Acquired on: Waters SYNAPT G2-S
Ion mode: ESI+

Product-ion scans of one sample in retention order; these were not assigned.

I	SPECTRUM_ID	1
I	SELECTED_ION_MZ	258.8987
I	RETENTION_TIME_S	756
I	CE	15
m/z (Th)   I(rel)
121.0880   0.933
123.0584   0.552
127.0542   0.659
136.0990   0.933
139.1207   0.900
142.0515   0.800
145.0207   0.967
146.0949   1.000
147.0641   0.500
148.0750   0.567
149.1209   0.833
153.8795   0.696
184.1134   1.000
185.0011   0.967
196.9253   0.567
198.1217   0.633
208.9113   0.833
222.8362   0.533
$$$$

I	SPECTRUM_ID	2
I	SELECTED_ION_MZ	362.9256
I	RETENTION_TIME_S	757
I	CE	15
m/z (Th)   I(rel)
132.0818   0.461
157.9484   0.458
192.2074   0.436
214.1037   0.385
222.9079   0.536
230.8133   0.385
264.0074   0.461
291.2281   0.487
307.1282   1.000
320.1407   0.513
323.2000   0.744
325.7506   0.385
$$$$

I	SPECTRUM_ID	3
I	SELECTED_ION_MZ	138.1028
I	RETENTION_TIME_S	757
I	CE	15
m/z (Th)   I(rel)
110.0965   1.000
138.1020   0.921
$$$$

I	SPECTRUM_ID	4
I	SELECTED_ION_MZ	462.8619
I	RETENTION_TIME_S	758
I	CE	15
m/z (Th)   I(rel)
109.0500   1.000
114.8935   0.369
121.1023   0.471
122.9262   0.474
157.9676   0.579
190.9116   0.395
252.1146   0.447
382.3105   0.474
393.0250   0.474
415.6785   0.395
458.5057   0.711
$$$$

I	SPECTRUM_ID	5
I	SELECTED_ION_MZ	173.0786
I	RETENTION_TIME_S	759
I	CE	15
m/z (Th)   I(rel)
107.8441   0.277
116.9833   0.335
117.0345   0.364
118.0524   0.291
120.0239   1.000
124.0319   0.291
124.9040   0.379
132.9978   0.306
135.0910   0.564
148.9795   0.422
155.8271   0.655
157.0893   0.291
159.0938   0.349
161.1102   0.728
163.0390   0.291
167.7988   0.291
168.0934   0.422
171.1218   0.451
$$$$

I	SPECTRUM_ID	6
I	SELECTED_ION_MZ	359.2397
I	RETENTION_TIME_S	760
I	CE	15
m/z (Th)   I(rel)
119.9606   0.032
149.1432   0.029
162.1121   0.036
215.0422   0.059
235.8590   0.050
254.0751   0.027
254.1373   0.034
261.2109   0.027
270.0610   0.029
278.0682   0.027
312.3591   0.035
314.9104   0.031
315.8692   0.046
322.0105   0.032
332.1826   0.043
336.8636   0.036
341.0118   0.029
359.2368   1.000
$$$$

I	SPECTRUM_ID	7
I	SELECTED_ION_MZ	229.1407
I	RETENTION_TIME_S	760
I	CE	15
m/z (Th)   I(rel)
118.0861   0.472
119.0833   0.368
123.0559   0.921
124.0856   0.500
148.0899   0.553
150.0804   0.395
150.0992   0.553
158.0699   0.421
164.1284   0.474
168.0792   0.736
172.0867   0.684
176.0924   0.395
189.1142   0.785
191.1309   0.421
197.0370   1.000
201.1006   0.395
202.1312   0.421
229.1374   0.553
$$$$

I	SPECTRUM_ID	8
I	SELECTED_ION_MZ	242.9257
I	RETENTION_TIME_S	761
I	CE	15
m/z (Th)   I(rel)
104.9535   0.189
123.0964   1.000
124.0739   0.254
135.1061   0.216
148.0750   0.230
148.0822   0.186
148.0871   0.172
148.0923   0.318
159.0644   0.257
171.0789   0.203
173.0828   0.324
188.0814   0.257
199.1007   0.338
204.1050   0.203
226.8086   0.270
228.1263   0.378
238.8758   0.216
$$$$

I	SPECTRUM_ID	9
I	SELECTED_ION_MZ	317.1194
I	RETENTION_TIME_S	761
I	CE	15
m/z (Th)   I(rel)
111.0821   0.139
143.0732   0.167
160.1126   0.269
182.9025   0.213
217.1272   0.176
236.8434   0.139
248.1206   0.176
265.0795   0.241
277.1457   0.176
317.1167   1.000
$$$$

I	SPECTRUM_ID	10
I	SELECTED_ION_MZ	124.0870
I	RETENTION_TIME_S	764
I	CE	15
m/z (Th)   I(rel)
109.0761   0.588
110.1259   1.000
111.0018   0.994
111.9737   0.704
116.9733   0.667
118.9915   0.519
121.8334   0.519
124.0908   0.963
$$$$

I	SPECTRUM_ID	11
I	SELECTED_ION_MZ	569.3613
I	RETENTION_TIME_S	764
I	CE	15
m/z (Th)   I(rel)
224.1653   0.368
226.9493   0.412
232.1013   0.500
265.3051   0.353
311.3405   0.500
324.9094   0.368
327.1309   0.485
355.7121   0.676
361.7521   0.500
366.3314   0.382
369.8896   1.000
394.8317   0.441
409.8720   0.500
451.8404   0.647
524.0869   0.515
536.6344   0.603
554.8865   0.588
569.3541   0.544
$$$$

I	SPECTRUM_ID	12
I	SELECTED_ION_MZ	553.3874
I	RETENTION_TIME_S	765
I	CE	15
m/z (Th)   I(rel)
286.9435   0.481
287.1606   0.444
313.1830   0.611
316.1432   0.704
339.1451   0.426
389.1891   0.574
403.8555   0.426
408.7809   0.444
416.9537   0.500
453.3071   0.704
462.8082   0.481
463.2090   0.667
463.3550   1.000
471.4639   0.500
489.1892   0.444
505.3031   0.426
509.9342   0.481
553.3807   0.889
$$$$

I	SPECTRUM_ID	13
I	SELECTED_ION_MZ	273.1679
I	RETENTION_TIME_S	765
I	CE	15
m/z (Th)   I(rel)
109.0746   0.133
132.0802   0.133
136.1020   0.284
146.0939   0.256
150.0658   0.160
157.0761   0.201
169.1018   0.231
176.9072   0.257
186.1145   0.153
186.1205   0.229
191.1163   0.169
202.1276   0.169
202.1474   0.133
228.1774   0.124
230.1421   0.160
256.1110   0.284
257.1701   0.195
273.1686   1.000
$$$$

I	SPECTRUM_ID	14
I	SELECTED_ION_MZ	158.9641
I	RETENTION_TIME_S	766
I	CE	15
m/z (Th)   I(rel)
105.0688   0.720
107.9547   0.640
115.0501   1.000
131.0755   0.600
136.0741   0.920
145.0786   0.664
146.0873   0.720
$$$$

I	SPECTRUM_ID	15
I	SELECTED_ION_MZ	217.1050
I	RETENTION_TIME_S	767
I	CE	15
m/z (Th)   I(rel)
103.9183   0.545
125.8544   0.568
126.0929   0.614
128.0630   0.795
132.0817   0.591
134.0710   0.568
140.1511   0.932
144.0826   0.704
148.8807   0.591
159.0914   0.795
160.0621   0.864
161.0701   0.795
172.1138   0.750
174.1282   0.795
188.1136   0.636
189.1201   0.795
192.2301   0.682
217.1075   1.000
$$$$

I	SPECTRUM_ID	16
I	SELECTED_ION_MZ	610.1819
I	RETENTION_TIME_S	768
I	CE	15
m/z (Th)   I(rel)
147.0667   0.095
148.0682   0.069
221.0847   0.638
222.0836   0.057
265.0203   0.129
266.9983   0.563
267.9965   0.122
268.9943   0.139
281.0519   0.677
282.0531   0.142
326.9633   0.187
355.0685   1.000
356.0692   0.626
357.0703   0.190
384.9555   0.087
400.9845   0.362
465.4757   0.062
610.1750   0.123
$$$$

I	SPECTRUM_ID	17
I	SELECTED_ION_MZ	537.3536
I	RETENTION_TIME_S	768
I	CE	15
m/z (Th)   I(rel)
107.9666   0.688
122.9225   0.542
161.0216   0.792
246.3015   0.604
281.0536   0.917
296.0352   0.833
322.2234   0.604
333.0864   0.750
357.2100   0.583
364.1789   0.604
392.9753   0.521
461.7883   0.729
471.0512   0.771
472.1510   0.500
474.8347   0.667
479.2399   0.667
521.2439   0.667
521.4386   1.000
$$$$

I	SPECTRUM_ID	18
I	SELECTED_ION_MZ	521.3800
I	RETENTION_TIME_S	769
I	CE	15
m/z (Th)   I(rel)
112.8932   0.333
122.9249   0.450
135.0022   0.316
146.1851   0.281
224.0114   0.333
240.2307   1.000
243.2089   0.456
331.9650   0.790
341.1555   0.298
346.3892   0.491
380.7326   0.404
435.0522   0.333
443.7802   0.281
448.8261   0.649
475.3338   0.298
479.3333   0.298
480.1274   0.316
521.3862   0.930
$$$$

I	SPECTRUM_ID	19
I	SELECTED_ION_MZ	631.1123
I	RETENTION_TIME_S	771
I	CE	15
m/z (Th)   I(rel)
103.9405   0.093
229.0456   0.125
248.1262   0.099
311.1018   0.117
352.3747   0.101
352.9076   0.148
364.8350   0.105
419.9326   0.134
448.0897   0.093
491.3317   0.111
504.6980   0.134
527.0121   0.101
545.4208   0.093
593.4844   0.101
616.8168   0.111
623.1396   0.097
631.1109   1.000
631.1216   0.380
$$$$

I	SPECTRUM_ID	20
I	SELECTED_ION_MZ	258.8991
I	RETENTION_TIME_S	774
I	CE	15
m/z (Th)   I(rel)
113.0648   0.659
117.0575   0.364
144.0664   0.386
160.1069   0.341
161.0931   1.000
174.1064   0.909
175.1258   0.614
177.1493   0.841
188.1416   0.364
203.0282   0.659
220.2267   0.341
242.1876   0.452
244.2088   0.750
$$$$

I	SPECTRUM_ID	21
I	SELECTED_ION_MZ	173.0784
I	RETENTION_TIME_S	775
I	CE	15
m/z (Th)   I(rel)
105.0824   0.500
113.8452   0.294
115.0532   0.309
117.0571   0.485
123.0593   0.544
128.0353   0.721
132.0795   0.603
133.0607   0.464
133.0657   0.412
142.0672   0.602
143.0734   1.000
144.0818   0.338
145.0870   0.279
147.0993   0.353
155.0775   0.323
158.8142   0.294
160.1055   0.794
162.0870   0.365
$$$$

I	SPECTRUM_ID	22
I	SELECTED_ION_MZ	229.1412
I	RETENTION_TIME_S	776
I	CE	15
m/z (Th)   I(rel)
103.0318   0.488
104.0498   0.442
148.0888   0.674
149.0863   0.435
159.1014   0.742
170.0769   0.488
172.1326   0.581
173.0773   0.465
173.1176   0.372
174.1306   0.628
176.1084   0.349
184.8467   0.418
198.0459   0.325
203.1536   1.000
215.0615   0.581
215.0931   0.906
229.1380   0.840
229.1436   0.834
$$$$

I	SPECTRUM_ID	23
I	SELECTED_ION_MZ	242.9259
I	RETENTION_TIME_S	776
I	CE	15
m/z (Th)   I(rel)
117.0564   0.340
132.0894   0.313
133.0758   0.375
135.0902   0.340
141.0660   0.318
142.0737   0.415
144.0590   0.604
147.0786   0.358
148.0734   0.453
155.1037   0.547
161.0846   0.358
163.2144   0.490
172.1108   1.000
186.0865   0.736
200.1128   0.302
226.1602   0.358
227.1299   0.321
227.2196   0.773
$$$$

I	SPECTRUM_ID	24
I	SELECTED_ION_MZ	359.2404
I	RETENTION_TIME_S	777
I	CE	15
m/z (Th)   I(rel)
158.9618   0.026
193.0857   0.066
224.0302   0.069
236.8065   0.042
241.1785   0.036
268.0731   0.024
288.2706   0.062
309.0988   0.066
313.1948   0.040
334.1592   0.074
341.2283   0.036
348.0625   0.152
350.7542   0.038
359.2398   1.000
$$$$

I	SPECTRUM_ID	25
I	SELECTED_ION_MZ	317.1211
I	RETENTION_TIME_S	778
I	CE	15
m/z (Th)   I(rel)
120.0814   0.347
162.0926   0.286
163.1238   0.408
172.1139   0.367
173.9717   0.429
184.8894   0.347
186.9119   1.000
189.9461   0.367
218.1533   0.327
218.1853   0.571
244.1104   0.408
317.1227   0.306
$$$$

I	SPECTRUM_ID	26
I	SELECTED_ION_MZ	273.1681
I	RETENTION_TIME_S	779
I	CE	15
m/z (Th)   I(rel)
136.1099   0.179
161.0176   0.090
173.1103   0.099
175.1109   0.095
188.0966   0.129
189.8814   0.095
190.1615   0.099
196.1104   0.169
199.1319   0.114
200.0821   0.075
203.1300   0.109
214.0985   0.119
215.0878   0.080
215.1669   0.119
220.1491   0.095
247.7837   0.095
256.0711   0.075
273.1683   1.000
$$$$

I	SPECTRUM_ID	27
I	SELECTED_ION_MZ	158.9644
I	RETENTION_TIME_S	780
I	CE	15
m/z (Th)   I(rel)
100.0765   0.289
119.0715   0.423
121.0838   0.423
122.0692   0.404
132.0801   0.404
133.0746   0.346
134.0846   1.000
143.0735   0.365
$$$$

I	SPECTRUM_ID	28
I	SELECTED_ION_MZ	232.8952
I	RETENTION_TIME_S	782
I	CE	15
m/z (Th)   I(rel)
105.0693   0.246
109.0762   0.836
115.0939   0.361
122.0768   0.688
129.0530   0.312
132.0803   0.279
138.0685   0.262
149.1156   0.312
162.1304   0.574
168.1415   0.312
174.1302   0.540
177.0808   1.000
190.1066   0.312
201.0422   0.328
205.1489   0.328
214.1339   0.361
219.0891   0.426
222.1231   0.328
$$$$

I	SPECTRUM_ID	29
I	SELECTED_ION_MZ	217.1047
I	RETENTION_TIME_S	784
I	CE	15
m/z (Th)   I(rel)
128.9212   0.568
132.0813   0.614
135.9253   0.795
136.0208   0.795
145.1367   0.568
173.1089   0.977
173.1353   0.636
173.8645   0.795
175.1258   0.727
176.1077   0.727
176.1368   0.750
185.8472   0.909
191.0971   0.568
191.1255   0.795
201.0889   0.570
201.0947   0.603
208.7593   0.705
217.1036   1.000
$$$$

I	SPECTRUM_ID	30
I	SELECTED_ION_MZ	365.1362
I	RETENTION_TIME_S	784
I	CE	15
m/z (Th)   I(rel)
175.8398   0.794
186.9131   0.529
211.1677   0.441
215.2475   0.971
233.1124   0.647
233.8461   0.412
246.7826   0.588
268.1320   0.618
286.1461   0.794
310.7075   0.500
325.9836   0.441
326.9654   0.529
329.8705   0.941
331.9837   0.618
346.6866   1.000
351.2679   0.941
365.1354   0.963
$$$$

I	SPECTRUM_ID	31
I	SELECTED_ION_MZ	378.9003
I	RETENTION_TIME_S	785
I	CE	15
m/z (Th)   I(rel)
174.0101   0.326
197.8211   0.306
210.1249   0.388
237.0077   0.306
245.0305   1.000
279.1219   0.428
281.2629   0.388
308.0973   0.592
324.1558   0.428
339.1652   0.510
362.0284   0.816
$$$$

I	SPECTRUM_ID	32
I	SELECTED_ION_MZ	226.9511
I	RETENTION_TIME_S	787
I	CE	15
m/z (Th)   I(rel)
107.0607   0.732
126.0732   0.554
137.1250   0.607
137.9652   0.447
141.8661   0.482
145.0919   0.518
148.0845   0.518
150.9472   0.911
154.9442   0.571
161.0119   0.536
188.1201   0.554
189.2343   0.500
191.0006   0.518
200.1075   0.554
203.8741   0.661
214.1181   1.000
214.2571   0.607
222.8167   0.500
$$$$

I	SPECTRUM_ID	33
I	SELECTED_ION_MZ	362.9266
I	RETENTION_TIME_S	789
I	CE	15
m/z (Th)   I(rel)
159.0397   0.864
167.1074   0.364
170.9419   0.383
175.7875   0.341
206.1149   0.500
212.1333   0.773
226.0582   0.500
231.0605   0.659
244.1194   0.432
290.9421   1.000
321.1302   0.341
359.0421   0.432
$$$$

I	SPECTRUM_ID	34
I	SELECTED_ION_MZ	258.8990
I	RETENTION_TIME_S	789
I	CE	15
m/z (Th)   I(rel)
105.0700   0.350
143.0875   0.375
146.0607   0.425
149.0864   0.400
150.1102   0.771
158.0611   1.000
160.0729   0.575
175.0929   0.475
189.0901   0.950
203.1507   0.575
204.1686   0.600
215.1071   0.425
218.1914   0.500
$$$$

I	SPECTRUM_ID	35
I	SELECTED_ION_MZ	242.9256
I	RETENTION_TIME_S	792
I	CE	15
m/z (Th)   I(rel)
102.0577   0.479
110.0599   0.740
123.9619   0.452
130.8339   0.657
133.0758   0.479
137.0764   0.548
139.0770   0.466
143.8572   0.521
144.0724   0.452
154.9034   0.479
162.1957   0.466
162.8818   1.000
165.0271   0.671
175.9945   0.479
203.1849   0.767
210.8905   0.466
238.0076   0.932
240.2444   0.753
$$$$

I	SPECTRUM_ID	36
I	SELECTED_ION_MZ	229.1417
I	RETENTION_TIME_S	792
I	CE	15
m/z (Th)   I(rel)
131.0615   0.766
133.0789   0.325
148.0877   0.905
148.0933   0.575
148.1086   0.390
149.0679   0.467
149.0730   0.702
149.0811   0.325
160.0845   0.351
170.9420   0.297
174.0528   0.338
185.0979   0.390
188.0070   0.468
197.8931   0.260
203.0658   0.792
213.1142   1.000
214.0987   0.545
229.1441   0.493
$$$$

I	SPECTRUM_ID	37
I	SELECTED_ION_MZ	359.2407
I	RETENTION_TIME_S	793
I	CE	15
m/z (Th)   I(rel)
106.0648   0.025
119.0837   0.032
119.0878   0.019
135.1171   0.036
153.0376   0.036
259.1140   0.046
269.1331   0.027
273.8129   0.024
303.1738   0.067
322.3424   0.055
334.3006   0.044
359.2411   1.000
$$$$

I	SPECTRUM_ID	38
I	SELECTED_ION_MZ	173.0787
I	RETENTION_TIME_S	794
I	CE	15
m/z (Th)   I(rel)
100.1129   0.466
106.9325   0.556
128.1432   0.934
128.1479   0.928
129.0564   0.444
129.1441   0.417
131.0700   0.417
132.0705   0.389
135.0885   0.917
144.0814   0.806
147.0823   0.750
158.0948   1.000
159.0863   0.444
159.1028   0.639
161.1071   0.556
$$$$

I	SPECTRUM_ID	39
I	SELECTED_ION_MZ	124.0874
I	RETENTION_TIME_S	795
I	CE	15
m/z (Th)   I(rel)
100.9786   0.631
102.0368   0.645
102.1174   0.613
102.9434   0.807
105.9668   0.774
106.1287   0.613
106.9536   0.936
107.0372   0.645
107.0627   0.871
109.0657   1.000
114.8584   0.516
$$$$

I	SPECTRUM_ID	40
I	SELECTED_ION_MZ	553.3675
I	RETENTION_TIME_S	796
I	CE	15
m/z (Th)   I(rel)
158.9686   0.231
170.1941   0.247
180.9988   0.436
215.0623   0.137
216.8395   0.258
216.9223   0.252
220.9410   0.147
266.8562   0.321
275.2106   0.131
294.0333   0.184
313.1805   0.268
315.8395   0.247
340.1216   0.142
382.1887   0.147
394.0674   0.231
487.2362   0.163
509.9496   0.158
553.3698   1.000
$$$$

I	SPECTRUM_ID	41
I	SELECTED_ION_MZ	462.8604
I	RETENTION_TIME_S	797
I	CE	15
m/z (Th)   I(rel)
108.9488   0.449
122.9249   1.000
124.9250   0.200
182.0881   0.221
190.9148   0.150
191.1213   0.178
192.8290   0.171
206.0429   0.193
250.1187   0.185
254.1412   0.399
311.0998   0.171
330.1744   0.200
334.1705   0.143
373.1722   0.257
378.2117   0.150
393.8339   0.228
407.1462   0.178
439.3480   0.349
$$$$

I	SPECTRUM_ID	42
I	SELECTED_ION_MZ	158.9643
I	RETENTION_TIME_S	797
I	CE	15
m/z (Th)   I(rel)
102.0318   0.123
105.0451   0.262
117.0723   0.123
118.0668   0.156
119.0630   0.213
142.0647   0.287
143.0731   1.000
147.0801   0.229
$$$$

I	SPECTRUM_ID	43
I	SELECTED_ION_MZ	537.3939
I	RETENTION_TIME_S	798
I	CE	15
m/z (Th)   I(rel)
140.0702   0.011
149.0444   0.010
156.0181   0.013
200.8601   0.012
200.8666   0.016
253.8648   0.017
312.0979   0.010
317.2849   0.011
326.9773   0.010
329.0031   0.015
348.8022   0.011
401.1761   0.013
403.9165   0.013
416.0351   0.010
417.0272   0.016
431.8627   0.019
457.3484   0.011
537.3931   1.000
$$$$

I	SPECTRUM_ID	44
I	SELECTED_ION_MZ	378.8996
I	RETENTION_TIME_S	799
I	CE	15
m/z (Th)   I(rel)
102.9451   0.702
106.9540   0.560
110.0232   0.595
117.9346   0.512
173.0831   0.583
177.0118   0.726
182.8080   0.619
188.0779   0.524
195.9617   0.810
198.8857   0.798
198.9283   0.857
206.2319   0.738
251.2727   0.500
268.8915   0.655
284.3531   0.702
298.2123   0.571
347.3229   0.643
350.9386   1.000
$$$$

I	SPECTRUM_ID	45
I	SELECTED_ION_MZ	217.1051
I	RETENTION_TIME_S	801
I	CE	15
m/z (Th)   I(rel)
103.0535   0.974
122.0962   0.385
144.0769   0.744
161.1085   1.000
168.0800   0.692
179.0510   0.461
205.2099   0.385
$$$$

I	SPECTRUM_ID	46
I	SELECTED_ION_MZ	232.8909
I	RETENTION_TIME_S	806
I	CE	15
m/z (Th)   I(rel)
102.0327   0.630
106.0652   0.778
124.9008   1.000
132.9019   0.518
136.8488   0.730
136.8957   0.555
154.8976   0.704
174.9164   0.963
175.9975   0.555
181.8990   0.555
189.9748   1.000
193.8689   0.555
213.0350   0.889
$$$$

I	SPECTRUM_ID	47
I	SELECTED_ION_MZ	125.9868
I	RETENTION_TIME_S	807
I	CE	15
m/z (Th)   I(rel)
102.0483   0.397
106.0537   1.000
113.9641   0.413
115.1115   0.222
118.9594   0.460
123.8516   0.270
$$$$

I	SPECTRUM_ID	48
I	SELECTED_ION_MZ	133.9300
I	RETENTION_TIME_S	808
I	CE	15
m/z (Th)   I(rel)
105.0457   0.767
110.2140   0.667
132.0542   1.000
$$$$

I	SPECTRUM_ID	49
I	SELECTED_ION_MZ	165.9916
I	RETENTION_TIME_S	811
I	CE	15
m/z (Th)   I(rel)
108.9586   0.372
110.0070   0.365
145.9140   1.000
160.1397   0.651
$$$$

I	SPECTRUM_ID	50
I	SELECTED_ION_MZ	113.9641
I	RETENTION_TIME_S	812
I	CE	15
m/z (Th)   I(rel)
101.2912   0.724
102.2684   0.298
107.2976   0.362
109.0491   0.319
109.3015   0.724
109.6155   1.000
111.6030   0.638
112.1597   0.298
$$$$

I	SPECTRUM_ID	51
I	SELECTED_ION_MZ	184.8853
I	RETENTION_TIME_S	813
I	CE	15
m/z (Th)   I(rel)
100.9320   0.249
139.9547   0.896
143.9179   0.567
143.9220   1.000
169.9018   0.382
$$$$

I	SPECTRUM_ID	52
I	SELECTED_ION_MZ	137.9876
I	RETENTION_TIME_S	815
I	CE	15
m/z (Th)   I(rel)
113.0436   0.406
113.8587   1.000
113.9707   0.541
121.0736   0.475
126.0707   0.729
127.1092   0.648
$$$$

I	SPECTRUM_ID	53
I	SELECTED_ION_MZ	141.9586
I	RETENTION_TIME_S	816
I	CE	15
m/z (Th)   I(rel)
105.7248   1.000
136.6136   0.857
136.6707   0.536
$$$$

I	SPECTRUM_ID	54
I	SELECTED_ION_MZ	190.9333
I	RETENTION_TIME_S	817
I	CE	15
m/z (Th)   I(rel)
105.9584   0.741
106.9659   1.000
107.9597   0.556
108.9255   0.704
112.9678   0.777
114.9603   0.963
118.8703   0.667
132.9057   0.519
150.9119   0.952
150.9172   0.948
150.9370   0.556
$$$$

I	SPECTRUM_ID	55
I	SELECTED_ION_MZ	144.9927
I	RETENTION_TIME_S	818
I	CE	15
m/z (Th)   I(rel)
105.9557   1.000
$$$$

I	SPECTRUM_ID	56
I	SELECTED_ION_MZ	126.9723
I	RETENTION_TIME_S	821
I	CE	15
m/z (Th)   I(rel)
126.1293   1.000
$$$$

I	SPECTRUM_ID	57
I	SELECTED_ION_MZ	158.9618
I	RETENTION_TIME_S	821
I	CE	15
m/z (Th)   I(rel)
116.9803   0.571
121.7985   0.600
129.4926   0.743
143.5317   1.000
$$$$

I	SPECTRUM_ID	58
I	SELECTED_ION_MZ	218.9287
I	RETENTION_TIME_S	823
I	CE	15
m/z (Th)   I(rel)
113.9485   0.291
116.9538   0.340
118.8808   0.449
119.0231   0.343
128.9714   0.291
129.0650   0.291
136.1596   0.317
136.9325   1.000
147.8803   0.304
154.9417   0.343
161.1199   0.436
165.1288   0.316
165.1904   0.317
172.1471   0.330
178.8028   0.370
181.9249   0.436
198.8847   0.330
209.8756   0.449
$$$$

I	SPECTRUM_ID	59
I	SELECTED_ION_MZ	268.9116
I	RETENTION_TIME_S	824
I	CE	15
m/z (Th)   I(rel)
110.0714   0.165
112.9006   0.192
114.9455   0.126
133.0737   1.000
134.9025   0.170
142.9114   0.176
149.9068   0.258
150.9204   0.500
160.8847   0.137
166.9362   0.449
169.8697   0.264
171.0878   0.148
190.8763   0.220
192.8752   0.231
199.1971   0.126
201.1052   0.236
206.8236   0.154
230.9988   0.137
$$$$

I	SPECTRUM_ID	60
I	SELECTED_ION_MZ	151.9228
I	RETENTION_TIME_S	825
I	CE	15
m/z (Th)   I(rel)
112.9966   0.115
113.9597   0.145
113.9645   1.000
146.9864   0.154
$$$$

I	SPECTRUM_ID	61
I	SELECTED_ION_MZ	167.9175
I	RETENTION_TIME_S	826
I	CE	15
m/z (Th)   I(rel)
100.9325   0.357
105.0712   1.000
112.9568   0.843
113.9632   0.229
$$$$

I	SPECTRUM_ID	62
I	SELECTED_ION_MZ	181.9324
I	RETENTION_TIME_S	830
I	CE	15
m/z (Th)   I(rel)
115.8549   0.906
124.0520   1.000
171.8618   0.438
$$$$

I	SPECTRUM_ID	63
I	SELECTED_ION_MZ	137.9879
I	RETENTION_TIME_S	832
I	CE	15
m/z (Th)   I(rel)
100.0412   0.806
108.8672   0.484
117.9562   1.000
132.9461   0.838
$$$$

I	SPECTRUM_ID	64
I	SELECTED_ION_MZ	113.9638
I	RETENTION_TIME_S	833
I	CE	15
m/z (Th)   I(rel)
102.5018   1.000
$$$$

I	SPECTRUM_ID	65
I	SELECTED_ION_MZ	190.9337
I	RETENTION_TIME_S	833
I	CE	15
m/z (Th)   I(rel)
114.9565   0.556
132.9562   1.000
161.0940   0.667
168.9249   0.815
174.8542   0.630
$$$$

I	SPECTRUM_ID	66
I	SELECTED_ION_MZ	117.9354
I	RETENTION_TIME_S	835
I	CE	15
m/z (Th)   I(rel)
102.8931   1.000
106.4038   0.514
$$$$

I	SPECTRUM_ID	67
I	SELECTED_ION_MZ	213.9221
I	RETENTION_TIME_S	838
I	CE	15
m/z (Th)   I(rel)
101.9411   0.516
114.9719   0.936
118.9237   0.637
124.0861   1.000
$$$$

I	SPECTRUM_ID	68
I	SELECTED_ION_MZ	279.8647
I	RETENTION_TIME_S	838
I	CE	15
m/z (Th)   I(rel)
121.0206   0.286
132.9052   0.753
133.9269   0.390
134.0942   0.624
134.9115   0.455
137.8811   0.296
170.9155   0.286
173.0533   0.363
174.0535   0.299
177.9012   0.390
183.0403   0.883
191.8847   0.675
197.9062   0.299
201.0484   1.000
201.8819   0.390
209.8571   0.584
209.8710   0.571
214.0070   0.364
$$$$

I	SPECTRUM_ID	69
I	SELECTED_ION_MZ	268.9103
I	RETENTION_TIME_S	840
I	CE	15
m/z (Th)   I(rel)
132.9059   1.000
139.0950   0.253
148.9253   0.571
149.9313   0.297
162.1519   0.681
165.8681   0.363
166.9353   0.956
167.8757   0.264
167.9185   0.549
168.9250   0.264
192.9081   0.275
210.8819   0.692
212.7817   0.385
216.7901   0.286
223.2627   0.813
229.9426   0.330
251.8903   0.253
266.8062   0.286
$$$$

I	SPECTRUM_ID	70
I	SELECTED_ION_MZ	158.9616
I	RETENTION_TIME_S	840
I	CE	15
m/z (Th)   I(rel)
103.9780   0.790
117.9580   0.524
118.8427   0.579
132.9660   0.684
136.0230   0.368
156.0862   1.000
$$$$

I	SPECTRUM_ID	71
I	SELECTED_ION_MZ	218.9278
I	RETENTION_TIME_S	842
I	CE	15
m/z (Th)   I(rel)
113.9529   0.235
115.9650   0.235
118.9200   0.629
120.9550   0.259
132.9044   0.259
133.9098   0.201
133.9135   0.407
143.0720   0.370
153.9333   0.358
159.9582   1.000
166.9639   0.321
203.0803   0.296
205.0829   0.185
$$$$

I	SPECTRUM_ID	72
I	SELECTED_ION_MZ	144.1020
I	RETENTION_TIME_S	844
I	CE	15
m/z (Th)   I(rel)
140.6614   0.417
144.1017   1.000
$$$$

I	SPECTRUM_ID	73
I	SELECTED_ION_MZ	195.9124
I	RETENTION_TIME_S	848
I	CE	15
m/z (Th)   I(rel)
110.0671   0.217
113.9628   0.217
115.9413   0.710
116.9253   0.493
117.9353   1.000
118.9195   0.913
140.9869   0.203
150.0646   0.493
153.0653   0.304
155.0776   0.217
156.1065   0.275
158.0536   0.536
177.8657   0.232
183.0328   0.348
185.0773   0.507
189.8450   0.464
$$$$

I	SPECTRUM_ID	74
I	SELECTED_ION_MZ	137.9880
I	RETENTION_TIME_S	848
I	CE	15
m/z (Th)   I(rel)
100.9584   1.000
111.1379   0.600
114.9732   0.640
$$$$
